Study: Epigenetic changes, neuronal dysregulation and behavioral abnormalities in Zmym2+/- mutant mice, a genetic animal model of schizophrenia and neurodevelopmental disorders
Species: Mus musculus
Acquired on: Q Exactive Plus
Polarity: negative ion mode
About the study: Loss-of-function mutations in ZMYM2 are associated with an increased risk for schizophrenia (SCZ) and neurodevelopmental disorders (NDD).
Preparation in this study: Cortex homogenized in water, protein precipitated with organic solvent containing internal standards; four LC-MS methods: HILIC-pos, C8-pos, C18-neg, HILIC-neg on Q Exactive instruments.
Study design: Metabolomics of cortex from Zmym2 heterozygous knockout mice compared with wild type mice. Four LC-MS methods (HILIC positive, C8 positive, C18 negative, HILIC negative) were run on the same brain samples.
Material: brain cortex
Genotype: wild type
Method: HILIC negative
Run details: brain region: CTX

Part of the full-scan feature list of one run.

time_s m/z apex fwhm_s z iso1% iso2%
439 96.976 2.3e5 3 - - -
439 124.999 2.0e5 3 - - -
440 141.017 9.2e5 2 - - -
440 122.976 5.8e5 2 - - -
440 96.960 2.9e5 13 - - -
440 123.992 2.0e5 2 - - -
442 122.976 5.3e5 2 - - -
442 96.976 2.3e5 5 - - -
442 73.030 3.7e5 8 - - -
442 141.017 8.7e5 4 - - -
442 121.030 3.1e5 3 - - -
442 124.999 2.2e5 8 - - -
442 123.992 2.0e5 2 - - -
443 142.999 2.6e5 3 - - -
443 96.970 3.4e5 3 - - -
444 76.970 1.3e6 10 - - -
444 94.981 1.3e6 5 - - -
445 142.999 2.4e5 2 - - -
445 155.947 6.4e5 50 - - -
445 96.976 2.2e5 2 - - -
447 122.976 5.4e5 6 - - -
447 96.976 2.3e5 3 - - -
447 76.970 1.1e6 2 - - -
447 173.958 9.6e5 52 - - -
447 270.935 5.3e5 70 - - -
448 141.017 8.8e5 4 - - -
448 142.999 2.3e5 3 - - -
448 123.992 2.0e5 7 - - -
449 141.017 8.3e5 3 - - -
449 346.057 3.7e5 6 1 14 -
449 133.014 2.6e5 7 - - -
449 165.020 1.4e6 6 1 9 -
449 94.981 1.1e6 3 - - -
450 112.052 4.3e5 29 - - -
450 99.009 1.5e5 27 - - -
450 94.981 1.3e6 2 - - -
451 122.976 4.9e5 1 - - -
451 96.970 4.1e5 7 - - -
451 141.017 7.7e5 2 - - -
452 76.970 1.2e6 1 - - -
452 122.976 5.4e5 2 - - -
452 142.999 2.2e5 15 - - -
452 135.045 1.2e5 9 - - -
452 124.999 2.0e5 3 - - -
453 96.976 2.2e5 5 - - -
453 130.087 2.1e5 21 - - -
453 96.960 1.6e5 2 - - -
455 124.999 1.8e5 2 - - -
455 141.017 8.0e5 3 - - -
455 94.981 1.2e6 4 - - -
455 76.970 1.2e6 4 - - -
455 96.960 1.7e5 4 - - -
456 78.959 4.0e5 8 - - -
456 73.030 3.6e5 8 - - -
456 96.976 2.2e5 3 - - -
456 174.993 1.2e5 81 - - -
457 76.970 1.1e6 1 - - -
457 96.970 4.8e5 6 - - -
457 122.976 4.9e5 4 - - -
457 141.017 7.4e5 1 - - -
457 124.999 1.8e5 4 - - -
458 649.103 2.2e5 5 - - -
458 123.992 1.8e5 7 - - -
458 611.147 8.1e5 5 1 25 -
458 305.069 5.8e5 5 2 26 -
458 96.970 4.9e5 1 - - -
458 272.089 1.6e5 6 1 14 -
458 96.976 2.0e5 2 - - -
459 130.087 2.1e5 7 - - -
459 73.030 3.5e5 21 - - -
460 122.976 4.8e5 2 - - -
460 78.959 4.0e5 3 - - -
461 76.970 1.3e6 7 - - -
461 96.970 4.9e5 2 - - -
461 123.992 1.6e5 4 - - -
461 96.976 2.2e5 2 - - -
461 124.999 1.8e5 2 - - -
462 122.976 5.0e5 3 - - -
462 96.960 1.5e5 3 - - -
462 141.017 7.2e5 3 - - -
463 96.976 2.1e5 2 - - -
463 94.981 1.3e6 10 - - -
464 78.959 4.5e5 2 - - -
465 141.017 7.8e5 2 - - -
465 155.947 7.7e5 21 - - -
465 96.976 2.2e5 3 - - -
466 121.030 2.3e5 2 - - -
466 96.960 1.4e5 1 - - -
466 173.958 1.1e6 28 - - -
467 121.030 2.1e5 5 - - -
467 123.992 1.8e5 7 - - -
467 142.999 1.9e5 5 - - -
467 234.922 1.5e5 39 - - -
468 112.052 4.3e5 18 - - -
468 94.981 1.2e6 2 - - -
468 76.970 1.4e6 5 - - -
469 96.976 2.2e5 7 - - -
469 130.087 2.1e5 20 - - -
469 292.892 3.5e5 36 - - -
469 96.960 1.3e5 3 - - -
470 78.959 6.8e5 1 - - -
470 96.970 6.4e5 4 - - -
470 141.017 7.7e5 4 - - -
470 174.962 1.6e5 70 - - -
470 232.925 1.5e6 41 - - -
470 155.947 8.0e5 2 - - -
470 156.944 4.9e5 44 - - -
472 78.959 1.4e6 2 - - -
472 121.030 2.0e5 1 - - -
472 133.014 1.8e5 4 - - -
473 94.981 1.3e6 4 - - -
473 123.992 1.6e5 2 - - -
473 124.999 1.5e5 4 - - -
473 233.925 2.3e5 41 - - -
473 146.966 1.5e5 14 - - -
473 141.017 6.7e5 1 - - -
473 76.970 1.3e6 1 - - -
473 139.015 6.6e5 51 - - -
474 112.052 3.8e5 3 - - -
474 89.024 1.3e6 12 - - -
475 88.988 4.3e5 1 - - -
475 123.992 1.3e5 5 - - -
476 76.970 1.3e6 2 - - -
476 121.030 2.2e5 5 - - -
476 133.014 3.3e5 4 1 7 -
477 94.981 1.3e6 7 - - -
477 306.077 1.8e5 2 - - -
478 89.024 1.3e6 1 - - -
478 272.870 1.3e5 19 - - -
478 210.992 1.4e5 15 - - -
478 73.030 2.9e5 1 - - -
478 138.971 2.7e5 12 - - -
478 99.009 1.3e5 7 - - -
478 122.976 7.7e5 3 - - -
478 174.041 2.0e5 14 - - -
479 80.963 2.6e5 9 - - -
479 155.002 2.6e5 9 - - -
479 324.946 2.3e5 7 1 8 -
479 79.957 2.2e5 5 - - -
479 390.869 2.0e5 8 - - -
479 313.891 1.7e5 7 - - -
479 275.089 1.3e5 8 1 17 -
479 175.947 4.5e5 9 - - -
479 330.880 4.3e5 7 - - -
479 235.914 4.1e5 9 - - -
479 214.892 3.7e5 8 - - -
479 259.023 2.9e5 9 - - -
479 368.836 2.4e5 8 - - -
479 228.921 2.4e5 4 - - -
479 476.094 2.1e5 5 1 24 -
479 234.902 1.7e5 7 - - -
479 223.987 1.5e5 10 - - -
479 98.956 1.4e5 2 - - -
479 466.813 1.3e5 7 - - -
480 73.030 3.0e5 2 - - -
480 229.012 1.5e5 6 - - -
480 291.031 2.2e5 7 - - -
480 232.903 1.5e6 8 - - -
480 158.926 1.3e6 6 - - -
480 178.885 6.8e5 5 - - -
480 172.992 6.4e5 5 1 8 -
480 296.870 6.0e5 5 - - -
480 216.929 2.8e5 9 - - -
480 237.903 1.2e5 4 - - -
480 217.977 1.2e5 5 - - -
480 222.008 1.2e5 7 - - -
481 374.847 3.0e5 4 1 17 -
481 98.956 1.5e5 3 - - -
481 89.024 1.3e6 3 - - -
481 198.918 1.9e5 8 - - -
481 73.029 2.6e5 1 - - -
482 254.914 5.5e5 5 - - -
482 314.881 4.7e5 5 - - -
482 156.937 4.4e5 7 - - -
482 98.974 3.0e5 8 - - -
482 196.895 5.8e5 6 - - -
482 163.986 2.0e5 6 - - -
482 168.982 1.7e5 7 - - -
482 328.980 1.4e5 5 - - -
482 371.110 1.3e5 4 - - -
482 350.825 1.2e5 11 - - -
482 89.024 1.3e6 3 - - -
482 359.110 2.4e5 6 1 17 -
482 79.957 1.7e5 4 - - -
482 176.951 1.5e5 9 - - -
483 128.035 7.8e5 2 - - -
483 113.036 1.2e5 4 - - -
483 252.925 8.5e5 8 - - -
483 247.057 3.3e5 4 - - -
483 236.911 2.7e5 8 - - -
483 295.880 2.0e5 8 - - -
483 140.987 1.7e5 11 - - -
483 473.082 1.5e5 6 1 20 -
483 330.902 1.3e5 11 - - -
483 432.825 1.3e5 6 - - -
483 294.881 1.2e6 8 - - -
483 312.892 1.1e6 8 - - -
483 122.976 1.0e6 2 - - -
483 229.047 5.9e5 4 - - -
483 372.858 5.1e5 8 1 27 -
483 180.982 4.9e5 21 1 5 -
483 132.030 2.1e5 4 - - -
483 178.973 1.7e5 16 - - -
483 243.063 1.7e5 7 - - -
484 87.009 1.3e5 13 - - -
484 96.976 1.4e5 3 - - -
484 133.014 3.7e5 13 - - -
484 73.030 2.7e5 4 - - -
484 99.009 1.4e5 1 - - -
484 317.100 1.3e5 7 - - -
484 128.035 1.1e6 2 - - -
484 115.004 4.0e5 26 - - -
484 121.030 2.6e5 9 - - -
485 89.024 1.2e6 3 - - -
485 76.970 1.1e6 6 - - -
485 96.973 1.3e5 3 - - -
485 94.981 1.3e6 4 - - -
485 194.906 8.8e5 17 - - -
485 195.906 1.6e5 15 - - -
486 96.009 2.7e5 4 - - -
486 94.981 1.3e6 4 - - -
486 76.970 1.2e6 3 - - -
487 122.976 6.0e5 4 - - -
487 96.009 4.4e5 1 - - -
487 99.009 1.3e5 4 - - -
487 73.030 3.2e5 4 - - -
487 287.078 2.9e5 6 1 12 -
487 129.039 1.3e5 3 - - -
488 226.036 5.3e5 6 1 12 -
488 130.087 2.2e5 2 1 7 -
488 182.046 6.5e5 6 - - -
488 146.046 1.5e6 6 1 5 -
488 241.083 2.0e5 6 1 14 -
488 155.046 1.4e5 6 - - -
489 76.970 1.2e6 3 - - -
489 130.087 2.0e5 2 - - -
489 341.040 4.7e5 5 1 10 -
490 73.030 2.9e5 2 - - -
490 99.009 1.3e5 4 - - -
491 89.024 1.3e6 2 - - -
491 130.087 2.1e5 10 - - -
491 76.970 1.4e6 3 - - -
491 94.981 1.4e6 3 - - -
491 123.992 1.4e5 6 - - -
492 122.976 5.8e5 4 - - -
492 272.883 2.2e5 15 - - -
492 293.045 1.3e5 5 1 14 -
492 88.040 1.2e5 40 - - -
492 271.057 1.4e5 5 1 14 -
494 155.947 9.1e5 11 - - -
494 116.929 5.7e5 14 - - -
494 99.009 1.3e5 6 - - -
495 73.030 3.0e5 4 - - -
495 94.981 1.4e6 3 - - -
495 76.970 1.3e6 4 - - -
495 142.999 1.7e5 39 - - -
497 73.030 3.1e5 2 1 5 -
497 94.981 1.3e6 1 - - -
497 155.947 9.4e5 3 - - -
497 270.935 2.0e5 54 - - -
497 133.014 1.9e5 27 - - -
498 89.024 1.3e6 5 - - -
498 76.970 1.2e6 3 - - -
498 123.992 1.3e5 6 - - -
498 94.981 1.3e6 2 - - -
498 122.976 5.5e5 2 - - -
498 121.030 2.1e5 5 - - -
499 73.030 3.2e5 5 - - -
499 156.991 8.4e5 28 - - -
500 105.019 1.4e5 84 - - -
500 94.981 1.2e6 1 - - -
500 76.970 1.3e6 2 - - -
500 130.087 1.8e5 3 - - -
501 89.024 1.2e6 3 - - -
502 123.992 1.2e5 2 - - -
503 99.009 1.3e5 11 - - -
503 96.970 1.5e6 2 - - -
503 94.981 1.4e6 3 - - -
503 155.947 9.7e5 2 - - -
503 122.976 5.2e5 1 - - -
504 121.030 1.8e5 7 - - -
504 155.947 1.0e6 2 - - -
504 353.005 6.7e5 5 1 10 4
504 141.017 5.6e5 4 - - -
504 73.030 3.0e5 3 - - -
505 122.976 5.6e5 2 - - -
506 73.030 3.1e5 1 - - -
507 123.992 1.3e5 4 - - -
507 76.970 1.4e6 3 - - -
507 94.981 1.4e6 2 - - -
508 155.947 1.0e6 3 - - -
508 121.030 1.7e5 2 - - -
509 94.981 1.3e6 2 - - -
509 96.976 2.1e5 6 - - -
509 76.970 1.3e6 2 - - -
509 141.017 5.6e5 8 - - -
509 122.976 5.4e5 4 - - -
510 89.024 1.4e6 11 - - -
510 136.937 1.4e5 12 - - -
510 347.041 1.8e5 6 - - -
511 94.981 1.4e6 2 - - -
511 96.970 1.1e6 2 - - -
511 205.036 9.0e5 4 1 8 -
511 122.976 5.4e5 1 - - -
511 130.087 1.9e5 7 - - -
511 187.025 1.4e5 4 - - -
511 76.970 1.4e6 2 - - -
512 122.976 5.3e5 1 - - -
513 155.947 1.1e6 4 - - -
513 122.976 5.6e5 4 - - -
513 73.030 3.1e5 9 - - -
513 96.960 1.2e5 4 - - -
513 76.970 1.4e6 2 - - -
514 130.087 1.7e5 1 - - -
514 78.959 1.5e6 3 - - -
514 155.947 1.1e6 2 - - -
514 96.976 2.0e5 5 - - -
514 121.030 1.7e5 9 - - -
514 94.981 1.4e6 3 - - -
515 99.009 1.3e5 4 - - -
516 89.024 1.3e6 4 - - -
516 155.947 1.1e6 3 - - -
516 141.017 5.8e5 4 - - -
517 76.970 1.4e6 4 - - -
517 175.025 1.9e5 5 - - -
517 157.014 2.3e5 4 1 8 -
517 130.087 1.9e5 4 - - -
518 94.981 1.5e6 4 - - -
518 73.030 2.9e5 4 1 6 -
518 99.009 1.3e5 2 - - -
519 76.970 1.4e6 2 - - -
519 136.937 1.5e5 3 - - -
519 96.960 1.3e5 2 - - -
519 129.019 3.0e5 2 - - -
520 96.970 7.7e5 13 - - -
520 96.960 1.3e5 2 - - -
520 87.009 7.9e5 2 - - -
520 96.976 2.0e5 2 - - -
521 122.976 4.6e5 2 - - -
521 130.087 2.1e5 13 1 9 -
521 89.024 1.3e6 3 - - -
521 136.937 1.3e5 2 - - -
522 78.959 1.1e6 2 - - -
522 129.019 1.4e6 2 - - -
522 85.030 1.1e6 2 - - -
522 73.029 2.9e5 2 - - -
522 125.024 1.7e5 3 - - -
523 73.029 2.8e5 2 - - -
523 78.959 9.8e5 1 - - -
523 191.011 3.0e5 3 - - -
524 136.937 1.6e5 3 - - -
524 111.013 1.4e5 6 - - -
524 94.981 1.5e6 13 - - -
524 89.024 1.3e6 5 - - -
524 78.959 9.1e5 2 - - -
524 130.023 1.7e5 2 - - -
525 205.036 4.7e5 7 - - -
525 125.024 3.1e5 5 1 8 -
525 130.999 2.5e5 5 - - -
525 136.937 1.7e5 2 - - -
525 228.976 1.5e5 5 - - -
526 154.999 4.2e5 7 1 14 -
526 190.764 2.6e5 6 - - -
526 191.274 1.8e5 6 - - -
526 96.960 1.4e5 13 - - -
526 217.003 1.5e6 241 1 7 -
526 76.970 1.4e6 2 - - -
526 147.030 6.8e5 6 1 7 -
526 86.033 1.7e5 5 - - -
526 101.024 1.3e5 29 - - -
527 73.029 3.3e5 3 - - -
528 168.963 1.5e5 115 - - -
528 141.017 5.3e5 13 - - -
528 122.976 3.8e5 1 - - -
528 78.959 9.3e5 2 - - -
528 186.974 3.1e5 128 - - -
529 155.947 1.2e6 3 - - -
529 121.030 1.7e5 9 - - -
529 136.937 1.7e5 3 - - -
530 78.959 8.2e5 2 - - -
530 226.987 4.3e5 5 - - -
530 96.976 2.1e5 2 - - -
530 78.959 7.8e5 1 - - -
531 85.030 6.7e5 2 - - -
531 172.950 1.2e5 5 - - -
531 155.947 1.2e6 2 - - -
531 73.030 3.4e5 11 - - -
531 117.019 3.0e5 23 - - -
531 99.009 1.2e5 7 - - -
531 96.977 1.9e5 1 - - -
531 78.959 8.1e5 1 - - -
532 136.937 1.7e5 3 - - -
532 76.970 1.3e6 4 - - -
532 130.087 1.9e5 7 - - -
533 78.959 7.6e5 2 - - -
533 122.976 5.2e5 9 - - -
533 121.030 1.6e5 4 - - -
533 89.024 1.2e6 13 - - -
533 96.976 1.7e5 2 - - -
534 94.981 1.4e6 1 - - -
